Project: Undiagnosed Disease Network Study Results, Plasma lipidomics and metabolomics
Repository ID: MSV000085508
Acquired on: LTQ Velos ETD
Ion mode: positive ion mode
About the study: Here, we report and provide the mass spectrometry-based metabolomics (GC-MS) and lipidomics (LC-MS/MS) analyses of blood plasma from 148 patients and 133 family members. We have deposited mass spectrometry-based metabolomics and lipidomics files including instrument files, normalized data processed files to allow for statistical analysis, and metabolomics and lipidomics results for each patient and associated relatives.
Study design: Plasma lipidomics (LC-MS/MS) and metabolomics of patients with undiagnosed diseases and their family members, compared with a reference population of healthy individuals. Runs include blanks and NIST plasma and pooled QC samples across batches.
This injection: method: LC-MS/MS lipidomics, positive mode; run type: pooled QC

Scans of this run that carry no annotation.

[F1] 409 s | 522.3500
# ABUNDANT
184.0610, 503.3965, 504.3553
# LESS ABUNDANT
185.0647
# LOW ABUNDANCE
186.0799

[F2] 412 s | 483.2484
# ABUNDANT
104.1071, 184.0739, 483.2498
# LESS ABUNDANT
146.9823, 337.2749, 464.3148
# LOW ABUNDANCE
185.0776

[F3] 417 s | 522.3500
# ABUNDANT
104.1070, 184.0737, 185.0773
# LESS ABUNDANT
105.1103, 186.0780, 504.3368, 522.3469

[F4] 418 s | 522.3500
# ABUNDANT
504.4173
# LESS ABUNDANT
184.0663, 503.4698
# LOW ABUNDANCE
185.1095, 186.0757

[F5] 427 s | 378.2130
# ABUNDANT
99.0488, 113.1000, 115.1448, 157.1569, 248.2208, 359.2849, 360.2900, 361.2535
# LESS ABUNDANT
95.0923, 111.0610, 131.1537, 141.1355, 151.1916, 155.0314, 159.1275, 171.1996, 231.0892, 315.0198, 318.2396, 343.2653
# LOW ABUNDANCE
125.1043, 142.1717, 169.1118, 175.1673, 185.1975, 205.2587, 215.2110, 236.9230, 290.3614, 293.3257, 316.0357, 319.9454, 327.2156, 332.3091, 336.2018, 341.7211

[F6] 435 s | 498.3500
# ABUNDANT
184.0739, 185.0775
# LESS ABUNDANT
186.0783
# LOW ABUNDANCE
104.1070

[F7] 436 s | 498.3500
# ABUNDANT
184.0752, 185.0618, 479.3913, 480.3773
# LESS ABUNDANT
186.0816
# LOW ABUNDANCE
478.5544

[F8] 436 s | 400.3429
# ABUNDANT
299.1356, 341.2569, 400.3397
# LESS ABUNDANT
85.0398, 239.2354, 300.1785
# LOW ABUNDANCE
199.1312

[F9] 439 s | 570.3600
# ABUNDANT
552.3536, 553.3876
# LESS ABUNDANT
184.0374
# LOW ABUNDANCE
510.2833

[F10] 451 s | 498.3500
# ABUNDANT
104.1070, 184.0738, 185.0773
# LESS ABUNDANT
105.1103, 186.0781, 498.3468
# LOW ABUNDANCE
480.3360

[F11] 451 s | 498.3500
# ABUNDANT
479.4042
# LESS ABUNDANT
184.0829, 480.3468
# LOW ABUNDANCE
104.1390, 185.0977

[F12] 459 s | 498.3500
# ABUNDANT
104.1071, 184.0739, 185.0775
# LESS ABUNDANT
105.1103, 186.0782, 498.3470
# LOW ABUNDANCE
480.3369

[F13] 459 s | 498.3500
# ABUNDANT
184.0706, 479.3734, 480.3563
# LESS ABUNDANT
104.0988, 185.0410
# LOW ABUNDANCE
105.0884, 186.0901, 478.5775

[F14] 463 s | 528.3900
# ABUNDANT
104.1072, 184.0740, 528.3950
# LESS ABUNDANT
510.3842

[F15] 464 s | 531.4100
# ABUNDANT
104.1071, 184.0739, 185.0775
# LESS ABUNDANT
105.1104, 186.0782
# LOW ABUNDANCE
512.3940, 513.3963

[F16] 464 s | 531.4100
# ABUNDANT
512.4244, 513.3796
# LESS ABUNDANT
184.0485
# LOW ABUNDANCE
185.0329

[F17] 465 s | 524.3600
# ABUNDANT
505.3824, 506.3351
# LESS ABUNDANT
184.0685
# LOW ABUNDANCE
185.0389

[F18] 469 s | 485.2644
# ABUNDANT
485.2706
# LESS ABUNDANT
146.9496, 339.2913, 467.4036
# LOW ABUNDANCE
283.2168, 284.1790, 285.2318, 340.2951, 361.2930, 427.3425, 441.2508, 466.3181, 468.3638, 476.5073

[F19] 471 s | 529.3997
# ABUNDANT
184.0583, 511.4592, 512.4415
# LOW ABUNDANCE
185.0622

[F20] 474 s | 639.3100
# ABUNDANT
527.1880, 582.2477, 583.2508
# LESS ABUNDANT
526.1854, 639.3132
# LOW ABUNDANCE
393.0876, 394.0908, 395.0931

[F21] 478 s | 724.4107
# ABUNDANT
101.8537, 168.1423, 177.1191, 178.0056, 184.0736, 199.7928, 213.7910, 240.8757

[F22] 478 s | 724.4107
# ABUNDANT
593.4192, 594.4839, 638.3571, 647.7706, 663.6801, 665.4781, 689.4880, 690.4861, 706.5056, 707.4975
# LESS ABUNDANT
295.7816, 379.2916, 420.3294, 424.6865, 443.2648, 464.3700, 480.2676, 481.4308, 507.2838, 550.5101, 572.5250, 573.3664, 589.2842, 591.7173, 620.3917, 624.4855, 634.5380, 637.5220, 659.5107, 664.5532, 666.4311, 675.4452, 688.2637, 694.1281, 705.4660, 715.7537

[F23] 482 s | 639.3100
# ABUNDANT
583.2504
# LESS ABUNDANT
526.1851, 527.1876, 582.2470, 639.3135
# LOW ABUNDANCE
393.0871, 394.0908, 395.0931

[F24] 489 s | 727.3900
# ABUNDANT
613.2706, 669.3334, 727.3867
# LOW ABUNDANCE
369.1829

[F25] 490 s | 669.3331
# ABUNDANT
313.1210, 369.1836, 557.2086, 613.2713, 669.3335
# LESS ABUNDANT
181.0266, 283.1104
# LOW ABUNDANCE
245.0945, 501.1454

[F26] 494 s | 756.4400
# ABUNDANT
613.2712, 669.3323
# LESS ABUNDANT
133.0861, 369.1828
# LOW ABUNDANCE
177.1119, 557.2068, 756.4386

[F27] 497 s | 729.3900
# ABUNDANT
670.4130, 671.4064
# LESS ABUNDANT
669.3696
# LOW ABUNDANCE
711.5040

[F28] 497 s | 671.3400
# ABUNDANT
181.0265, 369.1832, 370.1869, 371.1893, 558.2105, 559.2131, 614.2733, 615.2769, 671.3331
# LESS ABUNDANT
283.1102, 313.1208, 314.1240, 315.1266, 557.2073
# LOW ABUNDANCE
182.0300, 183.0311, 189.0312, 245.0941, 246.0974, 284.1135, 613.2679

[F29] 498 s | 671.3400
# ABUNDANT
614.4497, 615.3193
# LESS ABUNDANT
613.6180
# LOW ABUNDANCE
369.2408, 370.2498, 558.3030, 559.2762

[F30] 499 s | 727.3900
# ABUNDANT
613.2697, 669.3333, 727.3868
# LESS ABUNDANT
369.1841

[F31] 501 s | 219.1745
# ABUNDANT
159.0197, 177.1755, 191.1279, 201.1313, 203.1009
# LESS ABUNDANT
163.1971, 178.0208, 202.1179
# LOW ABUNDANCE
95.1284, 109.1284, 123.1125, 137.1078, 147.1061

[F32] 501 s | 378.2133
# ABUNDANT
318.2110, 319.1949
# LESS ABUNDANT
336.2211
# LOW ABUNDANCE
99.0440, 337.2059

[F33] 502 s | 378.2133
# ABUNDANT
319.2365
# LESS ABUNDANT
318.3359, 360.3152, 361.2187
# LOW ABUNDANCE
99.0416, 123.1313, 157.1915, 320.1516

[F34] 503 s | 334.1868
# ABUNDANT
97.1316, 316.2614, 317.2404
# LESS ABUNDANT
99.1034, 109.0915, 113.1027, 115.1141, 123.1214, 149.0467, 157.0595, 166.9604, 169.0172, 171.1622, 215.1667, 257.2086, 274.2344, 288.3033
# LOW ABUNDANCE
95.1071, 111.1379, 125.0968, 131.0188, 139.0948, 141.1310, 153.0733, 173.0308, 183.1027, 187.0293, 204.1979, 220.2090, 225.1309, 235.1425, 271.3210, 278.3181, 299.2274, 302.2040, 306.2657

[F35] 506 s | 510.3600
# ABUNDANT
492.3520
# LESS ABUNDANT
184.0445, 475.3738, 493.3511
# LOW ABUNDANCE
279.1205, 297.1595

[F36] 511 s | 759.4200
# ABUNDANT
401.2097, 701.3599
# LESS ABUNDANT
245.0946, 402.2134
# LOW ABUNDANCE
133.0864, 241.0631, 371.1991, 702.3639

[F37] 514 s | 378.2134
# ABUNDANT
99.0335, 111.0316, 113.0836, 115.1310, 157.0916, 318.2494, 319.2950, 360.2917, 361.1582
# LESS ABUNDANT
101.0469, 123.0712, 141.0327, 195.1269, 248.1971, 316.2260, 342.3122, 343.3018, 359.3757
# LOW ABUNDANCE
109.1114, 121.0949, 131.0781, 139.1465, 155.1253, 168.8619, 181.0316, 183.1435, 191.1265, 196.2293, 205.1939, 215.9353, 279.2936, 289.2967, 295.3471, 320.2984, 327.2810, 333.2669

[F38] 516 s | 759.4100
# ABUNDANT
283.2639, 284.2674, 401.2097
# LESS ABUNDANT
133.0863, 701.3598

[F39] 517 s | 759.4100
# ABUNDANT
701.3914, 741.5745
# LESS ABUNDANT
283.2535, 742.5986
# LOW ABUNDANCE
284.2820

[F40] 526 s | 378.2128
# ABUNDANT
99.0211, 157.1332, 360.3351, 361.2150
# LESS ABUNDANT
101.0964, 113.1194, 115.0788, 123.1564, 137.1420, 139.1732, 141.0968, 151.1403, 159.1391, 171.2161, 195.1540, 248.1609, 290.3169, 318.1830, 319.2211, 342.3110, 343.1679, 359.3944
# LOW ABUNDANCE
85.1081, 121.1610, 125.1596, 131.1312, 133.0728, 142.0887, 163.1579, 177.1777, 181.2001, 191.1825, 203.1451, 251.1629, 332.3058, 333.3189
